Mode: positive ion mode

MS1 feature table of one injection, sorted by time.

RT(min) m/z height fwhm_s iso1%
6.15 156.974 1.1e1 5 -
6.16 112.961 1.5e1 9 -
6.16 171.989 1.8e1 10 -
6.17 141.957 4.0e1 13 -
6.19 157.998 1.5e1 4 -
6.19 114.971 1.3e1 6 -
6.19 479.129 1.1e1 2 -
6.20 139.985 1.6e1 7 -
6.21 115.962 1.5e1 7 -
6.21 117.932 1.0e1 3 -
6.22 801.231 2.0e1 8 -
6.22 154.995 1.4e1 2 -
6.22 1048.329 1.3e1 4 -
6.23 130.963 6.0e1 4 -
6.23 342.308 1.9e1 3 -
6.24 128.951 5.9e1 21 -
6.25 169.980 2.2e1 6 -
6.25 156.968 1.2e1 5 -
6.27 154.980 1.7e1 4 -
6.28 689.198 6.5e1 6 -
6.29 112.013 2.1e1 4 -
6.29 711.188 1.1e1 4 -
6.31 110.016 2.4e1 17 -
6.31 169.969 1.2e1 4 -
6.32 431.133 4.7e1 4 -
6.32 481.304 3.3e1 4 -
6.32 112.016 2.2e1 8 -
6.33 301.253 1.8e1 4 -
6.35 457.118 2.5e1 6 -
6.35 100.506 1.3e1 7 -
6.39 817.193 4.1e1 5 40
6.39 806.192 3.6e1 3 -
6.39 832.128 2.9e1 5 -
6.39 879.176 2.4e1 4 -
6.39 765.229 1.7e1 4 -
6.39 1574.487 1.6e1 3 -
6.39 114.968 1.3e1 11 -
6.39 102.011 1.1e1 8 -
6.40 810.262 7.5e1 4 58
6.40 778.217 5.9e1 4 -
6.40 779.235 4.4e1 5 23
6.40 574.173 1.6e1 4 -
6.40 169.976 1.5e1 5 -
6.40 659.096 1.2e1 6 -
6.41 177.054 3.6e1 4 -
6.41 600.325 1.9e1 5 -
6.42 556.154 4.8e1 5 -
6.42 112.017 2.2e1 4 -
6.42 575.171 1.9e1 3 -
6.42 139.987 1.3e1 5 -
6.43 656.108 1.4e1 3 -
6.44 112.956 1.0e1 4 -
6.45 729.197 4.9e1 4 -
6.46 128.948 5.1e1 7 -
6.46 111.980 1.4e1 5 -
6.47 419.092 5.2e1 7 -
6.50 141.961 3.6e1 4 -
6.52 112.960 1.7e1 5 -
6.53 128.952 5.3e1 3 -
6.53 241.876 1.1e1 4 -
6.55 112.016 2.4e1 6 -
6.56 115.964 2.1e1 12 -
6.56 169.978 1.7e1 4 -
6.56 143.966 1.1e1 4 -
6.57 154.991 2.4e1 4 -
6.61 100.507 2.1e1 5 -
6.61 764.401 1.9e1 5 -
6.63 130.966 6.7e1 57 -
6.63 112.013 2.4e1 4 -
6.63 800.277 1.9e1 5 -
6.64 315.224 2.7e1 4 -
6.64 169.973 1.8e1 4 -
6.64 145.933 1.6e1 2 -
6.66 111.983 2.5e1 13 -
6.71 169.978 1.8e1 5 -
6.72 112.016 2.5e1 6 -
6.75 145.928 2.0e1 3 -
6.76 141.961 4.4e1 4 -
6.82 169.974 1.6e1 3 -
6.82 241.884 1.1e1 3 -
6.83 139.985 1.5e1 3 -
6.85 111.984 2.6e1 5 -
6.86 143.961 1.2e1 5 -
6.87 114.971 1.2e1 8 -
6.88 186.952 4.9e1 4 -
6.88 186.959 5.0e1 4 -
6.88 159.964 1.3e1 5 -
6.89 158.001 1.8e1 5 -
6.90 100.509 1.4e1 8 -
6.92 139.990 1.3e1 8 -
6.97 145.926 1.3e1 2 -
6.98 599.294 5.7e1 5 -
6.98 141.958 4.1e1 26 -
6.99 1461.654 1.4e1 7 -
6.99 111.519 1.1e1 5 -
7.02 100.506 1.6e1 9 -
7.04 110.016 2.0e1 5 -
7.05 330.074 2.7e1 6 -
7.05 430.003 1.8e1 5 -
7.05 143.961 1.5e1 8 -
7.07 186.954 4.6e1 10 -
7.07 169.979 1.9e1 3 -
7.07 115.963 1.8e1 15 -
7.07 154.993 1.7e1 4 -
7.07 114.970 1.4e1 7 -
7.08 111.981 2.2e1 9 -
7.08 130.004 1.2e1 8 -
7.09 159.960 1.3e1 4 -
7.10 139.985 1.2e1 6 -
7.11 154.985 1.4e1 5 -
7.14 110.017 2.7e1 18 -
7.14 713.366 2.3e1 3 -
7.14 177.129 1.9e1 6 -
7.14 159.119 1.7e1 4 -
7.15 383.152 4.7e1 5 -
7.15 711.368 4.5e1 3 -
7.15 385.143 3.0e1 4 -
7.15 257.187 2.2e1 4 -
7.15 133.100 1.2e1 3 -
7.15 195.135 6.5e1 6 -
7.15 158.002 1.7e1 14 -
7.15 712.360 1.4e1 3 -
7.16 163.036 1.1e1 4 -
7.16 196.143 1.1e1 5 -
7.18 267.066 2.1e1 3 -
7.18 557.158 2.1e1 5 -
7.20 186.959 4.3e1 6 -
7.20 156.965 1.2e1 6 -
7.20 276.204 3.4e1 4 -
7.23 114.968 1.8e1 7 -
7.24 145.925 1.5e1 4 -
7.26 159.965 1.7e1 7 -
7.26 115.967 1.8e1 4 -
7.27 113.963 6.4e1 90 -
7.27 528.147 4.6e1 8 -
7.29 529.157 1.2e1 5 -
7.29 117.964 1.1e1 6 -
7.30 169.978 2.3e1 12 -
7.31 169.970 1.8e1 5 -
7.32 130.966 6.2e1 64 -
7.32 241.882 1.4e1 6 -
7.33 111.980 2.3e1 8 -
7.35 139.987 1.9e1 15 -
7.37 156.964 1.6e1 4 -
7.37 184.977 1.1e1 5 -
7.39 128.950 6.7e1 55 -
7.40 154.977 1.3e1 5 -
7.41 171.995 1.9e1 4 -
7.42 258.888 1.6e1 3 -
7.43 141.958 4.7e1 13 -
7.43 241.880 1.7e1 10 -
7.43 396.221 1.7e1 3 -
7.44 112.015 3.7e1 45 -
7.45 113.962 6.6e1 5 -
7.46 115.966 2.6e1 5 -
7.47 169.975 2.1e1 4 -
7.48 157.999 2.1e1 6 -
7.49 147.115 3.9e1 8 13
7.50 165.126 5.2e1 9 -
7.50 285.064 1.9e1 5 -
7.51 111.986 2.0e1 6 -
7.51 143.959 1.3e1 7 -
7.53 141.962 4.4e1 8 -
7.54 111.981 3.0e1 12 -
7.54 100.507 1.9e1 16 -
7.56 177.127 2.0e1 3 -
7.56 123.114 1.2e1 4 -
7.57 714.394 7.1e1 3 70
7.57 385.166 5.8e1 6 -
7.57 362.288 3.2e1 4 -
7.57 110.015 2.4e1 15 -
7.57 885.241 2.3e1 4 -
7.57 324.077 1.3e1 3 -
7.57 182.976 1.2e1 3 -
7.57 386.165 1.2e1 4 -
7.58 366.145 6.0e1 5 -
7.58 612.298 2.7e1 5 -
7.58 196.143 2.1e1 5 -
7.58 683.466 2.0e1 5 -
7.59 367.151 2.9e1 4 -
7.59 278.219 2.6e1 5 -
7.59 169.981 1.4e1 4 -
7.59 389.158 1.9e1 5 -
7.59 213.151 1.7e1 9 -
7.60 308.085 1.6e1 5 -
7.61 139.989 1.9e1 2 -
7.61 115.961 1.5e1 5 -
7.61 159.964 1.3e1 7 -
7.63 296.228 3.3e1 4 -
7.63 145.933 1.4e1 6 -
7.64 157.997 1.5e1 4 -
7.64 135.117 3.0e1 4 -
7.64 145.925 1.1e1 5 -
7.66 601.314 4.9e1 3 -
7.66 133.101 3.9e1 6 -
7.66 484.245 3.6e1 3 -
7.66 268.076 3.5e1 4 -
7.66 121.099 2.3e1 5 -
7.66 159.117 1.7e1 5 -
7.67 273.078 3.5e1 9 -
